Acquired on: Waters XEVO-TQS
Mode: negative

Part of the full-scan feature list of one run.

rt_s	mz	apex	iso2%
443	168.947	1.8e6	-
445	450.878	3.3e6	-
445	450.750	1.7e6	-
448	200.958	2.3e6	-
448	269.074	2.2e6	-
448	240.842	1.8e6	-
451	216.963	3.3e6	-
451	216.835	2.9e6	-
451	168.755	2.0e6	-
453	127.781	2.2e6	-
453	217.347	2.1e6	-
453	232.775	2.0e6	-
459	265.361	1.9e6	-
459	233.224	1.7e6	-
461	115.040	2.2e6	-
461	265.297	1.7e6	-
464	114.848	2.1e6	-
464	127.652	1.7e6	-
466	165.042	6.0e6	-
466	216.642	2.5e6	-
466	174.965	1.9e6	-
466	165.426	1.9e6	-
469	121.314	2.0e6	-
469	117.089	1.8e6	-
469	286.935	1.7e6	-
472	224.837	2.5e6	-
472	292.953	2.0e6	-
472	235.016	2.0e6	-
474	225.157	2.0e6	-
474	76.945	1.9e6	-
477	232.647	2.1e6	-
480	118.689	2.1e6	-
480	175.157	1.9e6	-
482	217.219	2.5e6	-
482	256.655	1.8e6	-
485	197.052	3.1e6	-
485	194.619	2.9e6	-
485	286.807	2.0e6	-
485	311.005	1.9e6	-
487	196.796	3.5e6	-
490	450.494	2.1e6	-
490	251.085	1.8e6	-
490	255.630	1.7e6	-
493	216.707	2.8e6	-
493	250.893	1.9e6	-
493	208.704	1.8e6	-
493	117.153	1.7e6	-
495	118.945	2.9e6	-
495	151.341	2.3e6	-
495	209.088	2.2e6	-
498	196.732	2.7e6	-
498	208.640	2.7e6	-
498	209.024	2.2e6	-
498	216.514	1.8e6	-
501	94.488	2.6e6	-
503	173.236	3.5e6	-
503	256.847	1.9e6	-
506	154.734	3.1e6	-
506	292.889	2.1e6	-
506	118.561	1.7e6	-
509	172.916	5.9e6	-
509	172.724	5.9e6	-
509	172.788	5.1e6	-
514	264.849	3.1e6	-
514	120.802	2.7e6	-
514	117.025	2.7e6	-
514	265.297	2.1e6	-
514	175.029	2.0e6	-
514	208.512	1.7e6	-
516	154.926	3.5e6	-
516	127.973	1.8e6	-
516	250.637	1.8e6	-
519	232.775	4.1e6	-
519	208.960	2.2e6	-
519	210.945	1.7e6	-
522	173.108	5.7e6	-
522	233.031	3.2e6	-
522	233.096	2.9e6	-
522	76.625	2.8e6	-
522	208.768	2.3e6	-
522	76.817	2.1e6	-
522	264.721	2.1e6	-
524	232.711	3.4e6	-
524	195.132	2.6e6	-
524	195.196	2.4e6	-
524	232.519	2.4e6	-
527	197.244	1.9e6	-
530	194.748	3.8e6	-
530	232.839	3.2e6	-
530	194.940	3.2e6	-
530	196.988	3.1e6	-
530	172.468	2.8e6	-
530	154.542	2.5e6	-
530	251.149	1.7e6	-
532	94.680	7.0e6	-
532	154.862	3.3e6	-
532	154.606	3.0e6	-
532	173.300	2.7e6	-
532	95.320	2.5e6	-
532	293.081	2.3e6	-
